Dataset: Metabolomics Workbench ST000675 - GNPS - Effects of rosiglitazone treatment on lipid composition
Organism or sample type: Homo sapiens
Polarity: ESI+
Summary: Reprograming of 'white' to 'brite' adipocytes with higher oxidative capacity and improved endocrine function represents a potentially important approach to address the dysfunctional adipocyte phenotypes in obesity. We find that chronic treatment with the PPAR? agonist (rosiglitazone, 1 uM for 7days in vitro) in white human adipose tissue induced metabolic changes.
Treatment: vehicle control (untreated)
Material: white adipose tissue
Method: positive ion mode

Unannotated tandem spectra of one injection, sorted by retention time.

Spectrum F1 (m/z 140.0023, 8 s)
m/z       intensità
===================
99.0127   91
98.9753   1000
78.0366   108
54.9926   23

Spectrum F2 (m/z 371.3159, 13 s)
m/z       intensità
===================
354.3641  53
354.2061  88
353.0794  53
336.2946  17
329.2030  68
311.0892  99
311.0506  33
311.0232  66
310.9797  50
310.9436  66
309.0243  66
308.0583  66
284.1685  63
267.0503  31
267.0203  107
266.9580  61
251.0977  74
251.0715  89
251.0194  133
249.0443  30
246.1295  44
241.1817  58
225.1260  14
215.1380  41
206.9969  54
204.9783  40
178.9943  25
129.0522  85
128.9538  85
128.9466  32
111.0463  59
100.1164  75
98.9821   37
88.1163   18
73.0277   16
59.0629   1000

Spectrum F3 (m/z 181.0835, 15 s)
m/z       intensità
===================
163.1071  22
139.9969  361
116.9782  12
105.0307  17
98.9721   1000
71.9490   12
54.9846   86

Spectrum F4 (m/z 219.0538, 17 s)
m/z       intensità
===================
159.0272  334
158.9895  230
116.9812  21
99.9732   29
98.9722   1000
71.9488   12
56.9644   12
54.9924   17
54.9863   36

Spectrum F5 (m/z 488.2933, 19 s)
m/z       intensità
===================
482.9350  231
482.2508  82
477.2545  378
476.9283  1000
471.2455  434
459.2673  80
415.2413  348
385.1858  146
375.1775  72
371.2110  310
327.1893  168
309.1800  87
287.1357  243
283.1638  83
279.1269  103
245.1305  77
243.1142  174
239.1363  161
235.1035  114
219.1165  55
209.0920  72
199.0869  52
195.1177  69
177.1104  214
155.0672  69
151.0882  111
147.0594  75
137.0551  65
133.0800  487
131.0621  220
113.0520  92
111.0356  52
109.0601  52
103.0339  167
89.0576   294
87.0427   125

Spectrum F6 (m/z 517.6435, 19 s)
m/z       intensità
===================
512.3035  108
511.9729  1000
508.7814  161
506.2917  533
500.9487  109
496.6645  73
476.3080  85
463.2672  42
459.2656  56
415.2534  166
385.2181  64
371.2336  157
341.1703  36
327.2022  71
309.1900  69
299.1658  45
283.1795  66
279.1431  54
265.1623  53
243.1220  71
239.1546  65
221.1351  111
199.0930  60
195.1244  135
177.1128  219
175.0892  129
155.0673  45
147.0629  59
137.0543  34
133.0857  298
131.0679  60
111.0416  48
103.0403  126
95.0495   32
89.0597   171
87.0455   126

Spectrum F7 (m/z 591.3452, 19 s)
m/z       intensità
===================
591.3494  1000
586.8576  60
586.0272  24
585.6826  27
585.3508  88
582.8325  460
582.5982  46
579.6790  47
574.3159  141
574.0014  26
565.3090  19
560.8232  20
499.2780  22
476.3032  27
463.2656  19
419.2453  19
415.2549  53
371.2224  37
367.1949  22
331.1715  35
327.2008  28
309.1857  19
287.1498  31
283.1762  51
243.1265  21
239.1472  47
221.1403  43
201.1135  20
199.0955  22
195.1240  35
177.1097  68
175.0957  22
155.0684  32
151.0998  20
133.0867  147
89.0603   70

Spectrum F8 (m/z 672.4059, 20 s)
m/z       intensità
===================
672.4084  1000
664.3968  20
663.8955  603
655.8836  10
655.3813  256
633.3681  12
611.3568  15
551.3066  12
547.3282  10
520.3347  9
507.2798  15
503.3069  21
463.2531  22
459.2833  25
419.2288  20
415.2527  29
375.2011  26
371.2288  31
331.1749  26
327.2017  33
309.1908  9
287.1477  23
283.1754  39
265.1631  9
243.1216  16
239.1490  28
221.1391  17
199.0954  11
195.1228  17
177.1116  58
175.0955  9
155.0697  12
133.0856  112
131.0716  9
89.0609   54
87.0450   9

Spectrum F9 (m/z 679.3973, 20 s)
m/z       intensità
===================
679.3985  1000
673.7241  37
673.4075  69
670.8817  234
668.0584  27
667.7198  39
662.3834  30
662.3636  44
647.8947  9
631.8705  29
587.8416  12
507.2941  11
503.3113  17
459.2768  17
419.2274  35
415.2574  22
375.1879  23
371.2249  22
331.1684  15
327.2018  27
287.1557  27
283.1775  14
253.1393  12
243.1322  10
239.1487  29
221.1454  9
195.1230  13
177.1108  32
175.0952  14
155.0696  11
133.0866  58
131.0687  10
111.0409  9
103.0367  11
89.0622   29
87.0469   10

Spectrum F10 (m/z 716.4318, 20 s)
m/z       intensità
===================
716.4345  1000
708.4176  15
707.9227  396
699.4083  133
677.3940  13
663.9034  7
564.3661  6
551.3120  8
547.3403  11
507.2821  10
503.3025  15
502.0201  8
476.3054  9
463.2582  8
459.2801  14
449.0321  6
432.2800  7
419.2249  14
415.2530  14
396.0080  6
375.1989  13
371.2277  20
343.0045  13
331.1728  13
327.1971  21
287.1499  11
283.1749  23
265.1654  9
243.1207  8
239.1492  13
221.1382  12
195.1226  8
177.1110  33
133.0852  59
89.0616   27
87.0458   6

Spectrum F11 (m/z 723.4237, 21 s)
m/z       intensità
===================
723.4251  1000
718.0837  60
717.7697  52
717.7236  26
717.4531  55
717.4268  94
714.9117  250
712.0999  36
711.7479  71
706.3950  41
697.3893  31
696.8900  141
695.8524  21
688.3815  52
675.8865  23
625.2952  97
563.9703  81
547.3274  36
510.9724  22
506.9668  28
459.2769  40
455.9734  21
419.2273  24
375.2054  36
349.9606  47
331.1776  32
327.2144  48
309.1840  24
296.9557  23
287.1444  26
285.1296  23
239.1545  33
221.1345  26
177.1140  67
133.0860  90
89.0634   28

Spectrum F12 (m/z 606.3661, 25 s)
m/z       intensità
===================
606.3684  1000
597.8579  678
597.8236  98
589.3431  97
587.3233  97
567.3141  71
426.1329  51
375.1967  58
371.2349  58
350.1866  56
133.0870  104
89.0679   42

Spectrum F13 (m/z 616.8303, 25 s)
m/z       intensità
===================
616.8303  1000
608.3351  123
608.3154  441
606.3647  36
575.7783  23
572.6819  35
556.7559  23
541.2792  22
541.2398  56
497.2446  108
463.2489  10
453.2032  113
409.1784  68
365.1617  37
321.1320  69
303.1410  17
277.0942  8
195.1255  20
177.1119  19
177.0988  19
176.8772  19
175.0961  19
137.0565  17
136.9372  23
133.0850  28
114.8961  39
112.8906  15
89.0576   27

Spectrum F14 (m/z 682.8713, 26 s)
m/z       intensità
===================
682.8740  1000
674.3643  349
622.6282  25
585.2796  143
541.2579  126
497.2419  11
453.2064  10
426.1379  20
409.1641  40
365.1644  19
321.1239  9
277.1024  16
177.1279  26
176.8790  39
155.0658  18
89.0592   19

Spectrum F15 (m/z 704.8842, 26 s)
m/z       intensità
===================
704.8845  1000
696.3704  400
600.8600  86
541.2579  61
497.2261  19
425.1392  180
133.0829  20

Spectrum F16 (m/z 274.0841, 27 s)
m/z       intensità
===================
257.1385  72
257.1069  72
257.0899  14
257.0582  871
256.0793  14
173.1274  59
159.0804  1000
144.0604  252
143.0453  22
141.0689  328
131.0847  327
131.0546  156
131.0440  52
129.0744  82
128.0628  107
117.0808  39
116.0600  62
115.0533  143
107.0535  56
91.0561   60
77.0428   32

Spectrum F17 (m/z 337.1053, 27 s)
m/z       intensità
===================
337.1046  1000
255.0719  100
176.8720  313
160.9050  80
114.8927  101
112.9027  50
96.9257   93

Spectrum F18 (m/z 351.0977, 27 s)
m/z       intensità
===================
351.1003  1000
268.9934  78
253.0842  94
136.9431  63
112.9007  25

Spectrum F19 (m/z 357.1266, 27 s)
m/z       intensità
===================
357.1248  1000
283.0973  112
275.0889  996
193.0022  46
176.8812  89
176.8729  333
160.8965  169
136.9378  234
114.8988  107

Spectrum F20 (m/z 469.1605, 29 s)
m/z       intensità
===================
469.1589  1000
463.3026  29
463.2829  103
452.1725  29
451.9369  19
451.1286  57
424.8881  18
410.1833  18
409.1634  45
387.1591  18
331.1710  8
239.1527  14
176.8723  18
160.8969  17
144.9218  11
133.0926  10
133.0828  41
114.8943  14
89.0627   18
87.0449   13

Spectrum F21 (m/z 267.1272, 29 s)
m/z       intensità
===================
267.1308  1000
250.1150  645
249.1862  161
221.1880  152
184.1840  415
147.0630  371
121.0606  785
98.9826   406
69.0372   254

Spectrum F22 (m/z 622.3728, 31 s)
m/z       intensità
===================
622.3714  981
426.1430  31
425.1217  13
387.1827  101
387.1617  29
219.1736  1000
203.1379  13
105.0683  19

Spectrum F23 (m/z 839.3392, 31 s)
m/z       intensità
===================
839.3362  178
453.1656  1000
425.1345  344

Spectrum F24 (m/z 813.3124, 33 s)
m/z       intensità
===================
813.3022  242
455.1756  123
455.1549  18
454.1597  74
453.1719  325
437.1997  151
427.1323  1000
426.1378  618
425.1365  472
399.1648  17
399.1055  52

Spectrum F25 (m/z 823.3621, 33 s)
m/z       intensità
===================
823.3660  320
453.1650  46
437.1929  1000
409.1597  226

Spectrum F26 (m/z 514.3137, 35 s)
m/z       intensità
===================
514.3149  1000
454.1647  28
453.1585  7
415.2112  102
281.1377  11
135.0818  14
119.0869  46
100.1128  135
83.0875   12

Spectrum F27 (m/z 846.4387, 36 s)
m/z       intensità
===================
846.4412  201
432.2381  457
415.2113  1000
397.2015  20
295.1181  20
281.1391  72
135.0809  37
119.0863  122

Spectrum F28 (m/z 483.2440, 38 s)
m/z       intensità
===================
483.2478  1000
415.2145  351
281.1422  31
135.0816  73
119.0856  119
107.0899  9
69.0474   217

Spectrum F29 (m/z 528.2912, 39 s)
m/z       intensità
===================
528.2912  690
522.3259  106
493.3707  59
468.1261  350
454.1741  179
415.2080  1000
394.0877  154
334.0638  61
327.1949  80
316.0463  20
286.0407  22
281.1412  22
281.1311  56
277.1111  11
274.0424  44
262.0544  32
260.0022  161
248.0246  44
232.0294  10
173.9756  35
135.0789  170
133.0865  89
119.0860  365
117.0688  14
114.0950  83
112.8964  42
89.0647   19

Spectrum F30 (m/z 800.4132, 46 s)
m/z       intensità
===================
800.4030  249
783.3833  31
454.1609  20
453.1719  11
438.1965  10
437.1926  10
432.2397  268
415.2104  1000
397.2025  14
386.2117  291
369.2578  11
369.1821  551
313.1198  128
281.1375  45
135.0789  35
119.0855  113

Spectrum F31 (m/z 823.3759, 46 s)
m/z       intensità
===================
823.3724  519
820.7842  23
455.1681  67
454.1627  38
453.1672  59
439.2022  11
437.1933  1000
409.1685  311
407.1350  13

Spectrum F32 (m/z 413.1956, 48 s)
m/z       intensità
===================
413.1970  981
396.3015  22
395.1902  87
279.1330  70
279.1204  332
263.1297  301
232.9181  56
155.0908  14
151.0736  54
133.0645  1000
129.0511  12
119.0930  24
105.0706  49

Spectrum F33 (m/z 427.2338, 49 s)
m/z       intensità
===================
427.2364  1000
358.9799  20
323.0328  19
101.1198  5
101.1070  11
59.0639   204

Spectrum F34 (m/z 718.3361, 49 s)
m/z       intensità
===================
718.3366  641
658.0980  47
656.1335  82
603.5237  36
594.0503  18
453.1497  23
438.2018  46
437.1952  61
415.2111  1000
304.2985  200
304.1960  19
304.1342  34
290.2326  11
289.2221  77
281.1380  108
272.1061  650
197.1206  21
151.0744  14
147.0646  13
135.0799  72
133.0643  30
119.0849  338

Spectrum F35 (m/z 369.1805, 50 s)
m/z       intensità
===================
369.1795  757
313.1203  1000
257.0709  51
257.0577  58
227.0457  25
219.0978  36
175.0205  65
173.0975  137
145.0950  39
133.0725  28
133.0625  33
115.0696  53
105.0665  34
83.0581   15
83.0493   99

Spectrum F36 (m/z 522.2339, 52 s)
m/z       intensità
===================
522.2384  247
505.2135  108
466.1772  22
460.1800  12
449.1497  1000
437.1986  43
411.0778  12
393.0871  448
385.1586  27
337.0231  127
260.9916  67

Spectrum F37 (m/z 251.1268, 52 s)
m/z       intensità
===================
233.1192  143
167.1362  91
149.0260  424
133.0643  1000
121.0333  77
105.0752  108
79.0543   62
59.0538   54

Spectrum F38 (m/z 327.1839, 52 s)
m/z       intensità
===================
327.1873  1000
309.0750  70
251.0453  111
250.9992  257
233.0345  99
228.0917  166
227.0808  15
221.0933  45
215.0231  258
174.9910  118
168.0552  91
153.0709  112
152.0648  153
98.9843   320
77.0425   44

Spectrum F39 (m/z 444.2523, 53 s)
m/z       intensità
===================
444.2565  1000
427.2142  256
427.1298  22
399.2269  31
399.2104  24
399.1875  107
343.1261  209
287.0576  76
251.1280  6
239.0470  6
159.0832  9
159.0718  29
133.0660  12
119.0861  136
102.1305  33
83.0516   10

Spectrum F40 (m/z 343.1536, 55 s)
m/z       intensità
===================
343.1561  133
287.0745  13
234.0659  12
227.0465  19
175.0210  13
163.0751  1000
105.0349  347
83.0496   17
77.0405   29
